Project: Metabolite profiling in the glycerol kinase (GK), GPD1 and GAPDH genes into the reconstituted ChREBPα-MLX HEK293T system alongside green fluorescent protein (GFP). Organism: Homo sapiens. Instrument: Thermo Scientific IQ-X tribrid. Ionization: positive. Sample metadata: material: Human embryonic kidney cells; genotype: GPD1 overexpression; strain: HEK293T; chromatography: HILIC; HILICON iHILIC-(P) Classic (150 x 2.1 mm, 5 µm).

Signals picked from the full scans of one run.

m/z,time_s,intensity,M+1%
114.068,240,7.5e5,8
352.166,245,2.8e6,13
239.101,248,7.1e5,-
515.161,249,9.9e5,19
477.205,251,7.2e6,19
277.062,251,6.1e6,8
261.088,251,2.8e6,8
166.073,252,3.3e6,6
137.046,252,7.5e5,5
171.113,254,2.6e6,8
104.071,254,1.9e6,5
217.119,254,1.3e6,-
197.129,254,9.7e5,11
228.099,255,1.2e7,8
158.118,255,1.1e7,-
294.155,255,2.9e6,13
276.145,255,6.7e5,12
207.113,257,1.5e6,13
187.108,258,7.9e5,10
158.118,260,2.7e7,9
241.080,261,2.2e6,9
198.088,263,3.3e6,8
257.054,263,3.3e6,8
202.071,263,1.2e6,-
201.087,263,7.2e5,-
219.098,264,2.2e7,9
173.129,264,2.3e6,10
130.050,264,2.1e6,5
184.061,264,8.0e5,7
239.106,266,5.1e7,8
218.139,269,1.2e8,11
404.186,269,3.7e6,20
131.049,269,2.3e6,10
166.086,270,2.6e8,11
120.081,270,7.9e7,0
121.084,270,6.8e6,4
149.060,270,3.8e6,8
103.054,270,1.9e6,8
167.084,270,1.1e6,-
218.151,272,9.0e5,-
141.066,273,4.9e6,7
189.087,273,2.8e6,7
123.055,273,6.7e5,-
229.155,276,1.2e6,11
178.087,282,6.7e6,11
144.102,284,7.4e6,8
112.051,285,1.2e7,4
455.189,285,2.9e6,20
157.061,285,1.3e6,6
76.076,287,1.6e6,4
200.128,287,8.1e5,9
104.071,290,1.4e6,5
106.086,291,5.1e6,4
148.097,291,1.3e6,6
198.088,291,1.3e6,8
232.118,291,9.5e5,11
276.181,291,8.7e5,14
191.085,291,7.2e5,9
130.086,294,2.2e6,5
132.102,299,2.0e8,0
86.097,299,6.0e7,6
133.105,299,1.5e7,3
212.095,299,3.7e6,6
257.054,299,2.2e6,8
116.071,299,2.0e6,4
159.113,299,1.2e6,7
370.201,299,1.0e6,20
241.080,299,8.3e5,10
162.076,301,2.1e7,6
339.337,301,3.0e6,21
262.165,301,2.7e6,-
132.108,301,1.5e6,-
132.097,301,1.2e6,-
133.099,301,8.0e5,-
86.097,302,5.0e7,7
118.086,304,1.9e8,0
235.165,305,2.6e7,9
119.090,305,1.2e7,2
118.090,305,1.6e6,16
118.091,305,1.5e6,17
321.202,310,6.2e6,17
204.114,310,2.1e6,-
204.108,310,1.0e6,-
204.123,311,4.7e8,11
145.050,311,2.3e6,6
205.121,311,2.0e6,-
407.239,311,1.7e6,18
85.028,311,1.7e6,-
130.086,311,7.4e5,-
186.113,313,9.6e5,-
132.102,316,1.8e8,0
86.096,316,6.2e7,0
133.105,316,1.4e7,2
87.100,316,3.5e6,2
150.064,322,9.1e5,-
102.055,322,8.7e5,-
104.071,323,9.5e5,-
204.087,323,8.8e5,-
150.058,325,8.9e7,6
212.095,325,1.4e7,7
